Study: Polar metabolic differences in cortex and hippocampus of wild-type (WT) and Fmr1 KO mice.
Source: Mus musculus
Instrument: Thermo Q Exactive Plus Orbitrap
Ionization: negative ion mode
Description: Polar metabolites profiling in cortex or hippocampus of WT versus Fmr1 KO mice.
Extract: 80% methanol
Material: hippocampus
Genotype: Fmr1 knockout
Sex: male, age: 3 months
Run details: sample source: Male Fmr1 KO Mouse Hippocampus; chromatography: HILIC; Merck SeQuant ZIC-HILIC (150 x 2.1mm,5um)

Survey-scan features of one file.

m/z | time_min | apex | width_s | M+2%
620.790 | 2.05 | 1.1e5 | 4 | -
243.124 | 2.05 | 9.5e4 | 7 | -
618.536 | 2.05 | 9.2e4 | 3 | -
558.651 | 2.05 | 9.0e4 | 4 | -
329.197 | 2.05 | 8.9e4 | 6 | -
635.057 | 2.05 | 8.6e4 | 6 | -
541.646 | 2.05 | 7.9e4 | 5 | -
597.027 | 2.05 | 7.6e4 | 4 | -
436.173 | 2.05 | 7.4e4 | 5 | -
676.557 | 2.05 | 6.7e4 | 5 | -
694.319 | 2.05 | 6.6e4 | 6 | -
273.171 | 2.05 | 6.5e4 | 6 | -
245.139 | 2.05 | 5.7e4 | 7 | -
361.117 | 2.05 | 5.5e4 | 4 | -
360.239 | 2.05 | 4.9e4 | 6 | -
341.143 | 2.05 | 4.7e4 | 7 | -
327.218 | 2.05 | 4.6e4 | 27 | -
301.202 | 2.05 | 3.9e4 | 7 | -
531.762 | 2.05 | 3.7e4 | 7 | -
289.166 | 2.05 | 3.2e4 | 7 | -
385.223 | 2.05 | 3.0e4 | 26 | -
301.129 | 2.05 | 3.0e4 | 10 | -
157.086 | 2.07 | 3.0e5 | 7 | -
144.961 | 2.07 | 2.8e5 | 9 | -
261.134 | 2.07 | 2.7e5 | 5 | -
551.002 | 2.07 | 2.5e5 | 3 | -
214.144 | 2.07 | 2.5e5 | 4 | -
315.181 | 2.07 | 2.3e5 | 4 | -
241.084 | 2.07 | 2.3e5 | 4 | -
557.849 | 2.07 | 2.0e5 | 4 | -
551.252 | 2.07 | 1.9e5 | 3 | -
541.246 | 2.07 | 1.8e5 | 5 | -
550.249 | 2.07 | 1.8e5 | 4 | -
628.803 | 2.07 | 1.7e5 | 4 | -
819.049 | 2.07 | 1.7e5 | 6 | -
541.045 | 2.07 | 1.6e5 | 4 | -
301.166 | 2.07 | 1.6e5 | 4 | -
628.552 | 2.07 | 1.5e5 | 4 | -
610.539 | 2.07 | 1.5e5 | 4 | -
697.563 | 2.07 | 1.3e5 | 4 | -
238.127 | 2.07 | 1.3e5 | 5 | -
478.478 | 2.07 | 1.2e5 | 4 | -
618.786 | 2.07 | 1.2e5 | 4 | -
558.451 | 2.07 | 1.2e5 | 6 | -
257.176 | 2.07 | 1.2e5 | 6 | -
173.117 | 2.07 | 1.1e5 | 19 | -
112.984 | 2.07 | 1.1e5 | 207 | -
159.102 | 2.07 | 1.0e5 | 19 | -
417.213 | 2.07 | 1.0e5 | 6 | -
566.451 | 2.07 | 1.0e5 | 4 | -
199.097 | 2.07 | 1.0e5 | 9 | -
676.808 | 2.07 | 9.9e4 | 5 | -
677.060 | 2.07 | 9.6e4 | 3 | -
183.102 | 2.07 | 9.5e4 | 9 | -
241.144 | 2.07 | 9.1e4 | 5 | -
215.092 | 2.07 | 8.8e4 | 6 | -
403.197 | 2.07 | 8.7e4 | 6 | -
229.155 | 2.07 | 8.7e4 | 5 | -
437.291 | 2.07 | 7.9e4 | 7 | -
300.158 | 2.07 | 7.6e4 | 3 | -
331.176 | 2.07 | 7.5e4 | 4 | -
540.941 | 2.07 | 7.4e4 | 8 | -
317.091 | 2.07 | 7.1e4 | 7 | -
229.108 | 2.07 | 7.0e4 | 6 | -
566.251 | 2.07 | 7.0e4 | 4 | -
259.119 | 2.07 | 6.8e4 | 5 | -
327.127 | 2.07 | 6.7e4 | 4 | -
271.155 | 2.07 | 6.6e4 | 6 | -
624.557 | 2.07 | 6.1e4 | 4 | -
227.092 | 2.07 | 6.0e4 | 6 | -
257.139 | 2.07 | 5.9e4 | 10 | -
456.181 | 2.07 | 5.9e4 | 4 | -
255.160 | 2.07 | 5.8e4 | 6 | -
325.202 | 2.07 | 5.8e4 | 6 | -
257.103 | 2.07 | 5.7e4 | 6 | -
555.655 | 2.07 | 5.5e4 | 4 | -
332.099 | 2.07 | 5.5e4 | 4 | -
687.311 | 2.07 | 3.0e5 | 5 | -
381.124 | 2.07 | 2.0e5 | 6 | -
618.050 | 2.07 | 1.6e5 | 5 | -
243.160 | 2.07 | 1.4e5 | 5 | -
295.122 | 2.07 | 7.5e4 | 5 | -
541.848 | 2.07 | 6.6e4 | 4 | -
634.804 | 2.07 | 6.4e4 | 6 | -
389.182 | 2.07 | 6.2e4 | 4 | -
232.064 | 2.07 | 6.0e4 | 7 | -
638.804 | 2.07 | 5.8e4 | 6 | -
587.308 | 2.07 | 5.8e4 | 7 | -
563.455 | 2.07 | 5.2e4 | 6 | -
432.181 | 2.07 | 5.1e4 | 6 | -
647.316 | 2.07 | 4.8e4 | 6 | -
241.108 | 2.07 | 4.7e4 | 14 | -
359.208 | 2.07 | 4.7e4 | 7 | -
317.161 | 2.07 | 4.2e4 | 7 | -
339.166 | 2.07 | 4.2e4 | 4 | -
460.176 | 2.07 | 4.2e4 | 6 | -
285.171 | 2.07 | 3.9e4 | 24 | -
315.145 | 2.07 | 3.7e4 | 7 | -
359.171 | 2.07 | 3.5e4 | 4 | -
427.219 | 2.07 | 3.2e4 | 6 | -
329.161 | 2.07 | 3.1e4 | 14 | -
313.202 | 2.07 | 3.0e4 | 10 | -
357.192 | 2.07 | 3.0e4 | 20 | -
452.168 | 2.07 | 2.9e4 | 7 | -
78.779 | 2.09 | 2.1e5 | 9 | -
202.108 | 2.09 | 1.8e5 | 7 | -
957.464 | 2.09 | 1.7e5 | 6 | -
555.053 | 2.09 | 1.1e5 | 5 | -
478.729 | 2.09 | 8.7e4 | 4 | -
287.150 | 2.09 | 6.3e4 | 6 | -
550.450 | 2.09 | 5.2e4 | 6 | -
243.087 | 2.09 | 3.9e4 | 7 | -
287.114 | 2.09 | 3.9e4 | 7 | -
695.318 | 2.09 | 3.7e4 | 4 | -
570.169 | 2.10 | 4.8e4 | 7 | -
375.166 | 2.10 | 4.4e4 | 6 | -
728.153 | 2.12 | 1.6e5 | 9 | -
379.776 | 2.12 | 3.1e4 | 6 | -
883.536 | 2.14 | 5.6e4 | 9 | -
241.119 | 2.17 | 3.3e4 | 20 | -
116.906 | 2.17 | 3.0e4 | 12 | -
136.051 | 2.19 | 3.1e5 | 9 | -
134.035 | 2.19 | 3.1e5 | 10 | -
92.024 | 2.19 | 3.0e5 | 9 | -
130.040 | 2.19 | 3.0e5 | 12 | -
157.051 | 2.19 | 3.0e5 | 9 | -
105.045 | 2.19 | 2.9e5 | 22 | -
121.051 | 2.19 | 2.8e5 | 22 | -
90.008 | 2.19 | 2.8e5 | 153 | -
122.035 | 2.19 | 2.6e5 | 9 | -
133.051 | 2.19 | 2.5e5 | 10 | -
118.040 | 2.19 | 2.5e5 | 22 | -
163.062 | 2.19 | 2.4e5 | 10 | -
107.024 | 2.19 | 2.2e5 | 7 | -
124.050 | 2.19 | 2.1e5 | 7 | -
186.078 | 2.19 | 2.1e5 | 12 | -
147.067 | 2.19 | 2.0e5 | 12 | -
175.062 | 2.19 | 1.7e5 | 13 | -
162.066 | 2.19 | 1.6e5 | 10 | -
173.082 | 2.19 | 1.5e5 | 20 | -
146.071 | 2.19 | 1.5e5 | 7 | -
108.019 | 2.19 | 1.4e5 | 7 | -
144.056 | 2.19 | 1.4e5 | 12 | -
149.046 | 2.19 | 1.3e5 | 7 | -
189.077 | 2.19 | 1.3e5 | 12 | -
95.024 | 2.19 | 1.3e5 | 7 | -
125.034 | 2.19 | 1.2e5 | 7 | -
172.062 | 2.19 | 1.2e5 | 9 | -
187.061 | 2.19 | 1.2e5 | 44 | -
177.077 | 2.19 | 1.1e5 | 7 | -
173.046 | 2.19 | 1.1e5 | 19 | -
86.023 | 2.19 | 1.1e5 | 7 | -
146.035 | 2.19 | 1.0e5 | 9 | -
183.067 | 2.19 | 9.2e4 | 9 | -
116.024 | 2.19 | 8.8e4 | 9 | -
160.051 | 2.19 | 8.8e4 | 9 | -
202.073 | 2.19 | 8.6e4 | 9 | -
216.089 | 2.19 | 8.6e4 | 9 | -
184.062 | 2.19 | 8.5e4 | 9 | -
201.077 | 2.19 | 8.4e4 | 9 | -
119.024 | 2.19 | 8.2e4 | 9 | -
190.073 | 2.19 | 8.1e4 | 9 | -
97.039 | 2.19 | 7.3e4 | 7 | -
135.067 | 2.19 | 7.2e4 | 6 | -
212.094 | 2.19 | 7.1e4 | 9 | -
152.046 | 2.19 | 6.7e4 | 7 | -
135.055 | 2.19 | 6.6e4 | 10 | -
120.019 | 2.19 | 6.4e4 | 6 | -
174.066 | 2.19 | 6.3e4 | 10 | -
139.050 | 2.19 | 6.3e4 | 6 | -
807.550 | 2.19 | 5.9e4 | 26 | -
135.030 | 2.19 | 5.9e4 | 6 | -
164.046 | 2.19 | 5.7e4 | 19 | -
166.061 | 2.19 | 5.7e4 | 9 | -
123.019 | 2.19 | 5.6e4 | 7 | -
191.093 | 2.19 | 5.3e4 | 12 | -
94.029 | 2.19 | 5.3e4 | 9 | -
203.093 | 2.19 | 5.1e4 | 9 | -
158.071 | 2.19 | 5.1e4 | 19 | -
199.062 | 2.19 | 5.0e4 | 4 | -
162.078 | 2.19 | 4.9e4 | 10 | -
204.088 | 2.19 | 4.7e4 | 6 | -
178.061 | 2.19 | 4.7e4 | 12 | -
200.057 | 2.19 | 4.7e4 | 6 | -
188.057 | 2.19 | 4.6e4 | 6 | -
174.078 | 2.19 | 4.6e4 | 7 | -
196.062 | 2.19 | 4.6e4 | 17 | -
142.040 | 2.19 | 4.5e4 | 7 | -
94.992 | 2.19 | 3.8e4 | 12 | -
162.957 | 2.19 | 3.7e4 | 9 | -
169.086 | 2.19 | 3.6e4 | 15 | -
117.045 | 2.19 | 3.5e4 | 7 | -
140.071 | 2.19 | 3.4e4 | 10 | -
158.035 | 2.19 | 3.0e4 | 16 | -
229.941 | 2.21 | 1.3e5 | 14 | 17
185.082 | 2.21 | 1.0e5 | 170 | -
135.044 | 2.21 | 6.1e4 | 35 | -
158.046 | 2.21 | 5.4e4 | 19 | -
153.091 | 2.21 | 4.6e4 | 374 | -
220.065 | 2.24 | 6.0e4 | 32 | -
